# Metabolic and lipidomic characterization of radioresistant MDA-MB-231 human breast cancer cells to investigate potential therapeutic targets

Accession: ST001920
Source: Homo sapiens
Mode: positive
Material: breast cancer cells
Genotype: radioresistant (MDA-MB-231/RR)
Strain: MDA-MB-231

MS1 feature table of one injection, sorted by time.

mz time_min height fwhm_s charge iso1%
623.8 0.01 2.0e4 4 - -
1009.1 0.01 3.1e4 2 - -
758.0 0.01 2.4e4 4 - -
833.7 0.01 2.1e4 3 - -
795.5 0.01 1.9e4 3 - -
612.0 0.02 2.5e4 5 - -
1084.9 0.02 1.7e4 1 - -
795.9 0.02 2.6e4 2 - -
825.3 0.02 1.9e4 2 - -
826.1 0.02 1.7e4 3 - -
987.5 0.02 1.6e4 1 - -
843.3 0.02 1.6e4 2 - -
685.0 0.02 1.8e4 5 - -
1070.3 0.02 1.7e4 2 - -
706.8 0.02 1.6e4 2 - -
834.7 0.02 2.3e4 3 1 61
1037.7 0.02 1.9e4 1 - -
831.9 0.02 2.2e4 4 - -
759.7 0.03 2.5e4 1 - -
823.5 0.03 1.8e4 3 - -
773.5 0.03 1.6e4 6 - -
580.1 0.03 1.6e4 1 - -
828.6 0.03 1.9e4 4 - -
816.2 0.03 2.4e4 7 - -
662.5 0.03 1.7e4 2 - -
782.4 0.03 2.0e4 4 - -
815.0 0.03 2.6e4 10 - -
1035.5 0.03 2.2e4 4 - -
1035.1 0.03 1.8e4 3 - -
577.8 0.03 1.6e4 1 - -
1072.4 0.04 1.7e4 4 - -
1014.7 0.04 2.1e4 3 - -
537.2 0.04 1.8e4 6 - -
841.0 0.04 1.8e4 3 - -
722.5 0.04 1.7e4 2 - -
733.8 0.04 2.2e4 2 - -
1042.2 0.04 1.7e4 6 - -
630.9 0.04 2.8e4 3 1 55
613.0 0.04 2.6e4 8 - -
814.6 0.04 2.1e4 4 - -
811.7 0.04 2.0e4 2 - -
1070.7 0.04 2.0e4 3 - -
580.4 0.04 1.7e4 1 - -
1036.3 0.04 2.0e4 3 - -
830.9 0.04 1.7e4 4 - -
600.8 0.04 1.7e4 2 - -
614.9 0.05 2.4e4 3 - -
642.0 0.05 1.9e4 11 - -
579.8 0.05 1.6e4 3 - -
611.5 0.05 2.5e4 5 - -
824.8 0.05 2.4e4 7 - -
985.5 0.05 2.1e4 4 - -
615.4 0.05 2.0e4 5 - -
1169.3 0.05 1.8e4 1 - -
563.2 0.05 2.4e4 2 - -
806.8 0.05 1.7e4 3 - -
922.6 0.05 1.7e4 2 - -
595.7 0.05 1.9e4 0 - -
594.0 0.05 2.7e4 1 - -
1009.5 0.05 2.6e4 3 - -
703.4 0.05 2.5e4 10 - -
508.6 0.05 1.8e4 6 - -
640.8 0.06 2.0e4 7 - -
641.2 0.06 1.8e4 1 - -
783.5 0.06 1.7e4 6 - -
778.2 0.06 1.6e4 4 1 66
835.0 0.06 2.3e4 3 - -
630.7 0.06 1.7e4 3 - -
744.4 0.06 1.7e4 2 - -
758.5 0.06 3.1e4 2 - -
704.2 0.06 2.1e4 14 - -
718.5 0.06 1.9e4 2 - -
808.2 0.06 1.8e4 2 - -
1009.0 0.06 2.3e4 1 - -
625.5 0.06 1.8e4 2 - -
829.0 0.06 1.6e4 2 - -
579.2 0.06 2.0e4 2 - -
598.3 0.06 1.6e4 4 - -
720.3 0.07 2.9e4 7 - -
897.5 0.07 1.8e4 4 - -
607.0 0.07 1.9e4 19 - -
684.1 0.07 1.8e4 5 - -
807.3 0.07 1.7e4 2 - -
799.7 0.07 2.7e4 4 - -
607.9 0.07 2.0e4 2 - -
564.0 0.07 1.6e4 4 - -
686.2 0.07 2.3e4 7 - -
563.1 0.07 2.2e4 8 - -
626.8 0.08 2.1e4 4 - -
731.4 0.08 1.7e4 1 - -
688.0 0.08 1.9e4 6 - -
599.0 0.08 1.7e4 6 - -
615.0 0.08 2.6e4 5 - -
734.5 0.08 2.2e4 2 - -
986.5 0.08 2.1e4 3 - -
826.0 0.08 2.0e4 5 - -
615.8 0.08 1.8e4 2 - -
811.8 0.08 1.9e4 4 - -
1014.6 0.08 1.7e4 2 - -
625.8 0.08 1.9e4 5 - -
